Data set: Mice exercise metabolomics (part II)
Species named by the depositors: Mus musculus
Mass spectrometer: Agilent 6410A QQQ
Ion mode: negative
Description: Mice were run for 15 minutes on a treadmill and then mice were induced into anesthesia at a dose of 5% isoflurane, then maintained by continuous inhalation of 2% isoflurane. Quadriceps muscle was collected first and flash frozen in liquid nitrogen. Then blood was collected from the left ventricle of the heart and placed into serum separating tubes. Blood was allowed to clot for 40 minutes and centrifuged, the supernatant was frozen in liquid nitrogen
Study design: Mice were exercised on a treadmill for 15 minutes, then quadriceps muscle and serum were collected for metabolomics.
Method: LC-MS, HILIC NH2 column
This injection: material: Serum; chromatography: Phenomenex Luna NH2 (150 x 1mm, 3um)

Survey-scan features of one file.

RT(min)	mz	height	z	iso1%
2.00	652.569	1.7e3	-	-
2.00	784.595	1.6e3	-	-
2.02	653.543	3.7e3	1	55
2.02	428.341	2.6e3	-	-
2.02	352.326	2.6e3	-	-
2.02	334.315	2.3e3	-	-
2.02	253.221	2.2e3	-	-
2.02	227.205	2.1e3	-	-
2.04	481.311	3.2e3	-	-
2.04	197.072	2.8e3	-	-
2.04	658.395	2.0e3	-	-
2.04	265.118	1.8e3	-	-
2.04	571.351	1.8e3	-	-
2.04	632.599	1.8e3	-	-
2.04	565.331	1.7e3	-	-
2.05	185.045	3.2e3	-	-
2.05	197.075	3.0e3	-	-
2.05	407.222	1.8e3	-	-
2.05	684.606	1.7e3	-	-
2.05	596.360	1.6e3	-	-
2.07	339.235	4.3e3	1	30
2.07	594.350	2.1e3	-	-
2.07	615.326	2.0e3	-	-
2.07	567.347	1.9e3	-	-
2.07	327.161	1.6e3	-	-
2.09	570.348	5.0e3	-	-
2.09	329.179	3.0e3	-	-
2.09	181.076	2.4e3	-	-
2.09	136.938	2.2e3	-	-
2.09	684.603	1.7e3	-	-
2.12	193.062	2.1e3	-	-
2.12	116.964	1.9e3	-	-
2.12	432.233	1.7e3	-	-
2.14	141.019	2.0e3	-	-
2.15	186.976	2.3e3	-	-
2.15	571.344	1.7e3	-	-
2.19	491.260	1.8e3	-	-
2.22	144.048	3.0e3	-	-
2.22	146.027	2.0e3	-	-
2.24	508.337	1.8e3	-	-
2.25	171.104	2.0e3	-	-
2.27	259.124	2.2e3	-	-
2.32	479.263	1.8e3	-	-
2.34	225.114	2.7e3	-	-
2.34	327.154	2.5e3	-	-
2.35	331.164	4.3e3	-	-
2.35	174.058	1.9e3	-	-
2.35	285.172	1.9e3	-	-
2.35	487.271	1.8e3	-	-
2.35	432.227	1.7e3	-	-
2.35	443.249	1.6e3	-	-
2.37	129.056	3.3e3	-	-
2.37	363.191	3.2e3	-	-
2.37	164.065	3.1e3	-	-
2.37	243.126	2.7e3	-	-
2.37	401.219	2.6e3	-	-
2.37	269.141	2.4e3	-	-
2.37	471.253	1.9e3	-	-
2.39	373.190	5.2e3	1	30
2.39	211.133	4.2e3	-	-
2.39	477.248	3.9e3	-	-
2.39	473.246	3.2e3	-	-
2.39	99.046	2.9e3	-	-
2.39	363.185	2.9e3	-	-
2.39	377.206	2.7e3	-	-
2.39	429.229	2.7e3	-	-
2.39	215.092	2.4e3	-	-
2.39	305.155	1.9e3	-	-
2.39	187.096	1.8e3	-	-
2.39	341.175	1.7e3	-	-
2.39	1031.979	1.7e3	-	-
2.39	589.327	1.6e3	-	-
2.40	271.120	4.5e3	-	-
2.40	357.191	3.9e3	-	-
2.40	403.209	3.9e3	-	-
2.40	387.203	3.5e3	-	-
2.40	475.257	3.4e3	1	37
2.40	301.164	3.3e3	-	-
2.40	956.976	3.1e3	-	-
2.40	393.216	3.0e3	-	-
2.40	509.276	3.0e3	-	-
2.40	401.212	2.9e3	-	-
2.40	467.250	2.8e3	-	-
2.40	215.096	2.7e3	-	-
2.40	169.088	2.5e3	-	-
2.40	349.178	2.4e3	-	-
2.40	547.301	2.3e3	-	-
2.40	143.070	2.3e3	-	-
2.40	289.137	2.2e3	-	-
2.40	321.167	2.2e3	-	-
2.40	303.166	2.1e3	-	-
2.40	267.120	2.0e3	-	-
2.40	195.101	2.0e3	-	-
2.40	443.242	1.8e3	-	-
2.40	383.201	1.7e3	-	-
2.40	561.307	1.7e3	-	-
2.40	167.075	1.7e3	-	-
2.42	317.161	6.7e3	-	-
2.42	155.072	6.5e3	-	-
2.42	421.219	6.4e3	1	26
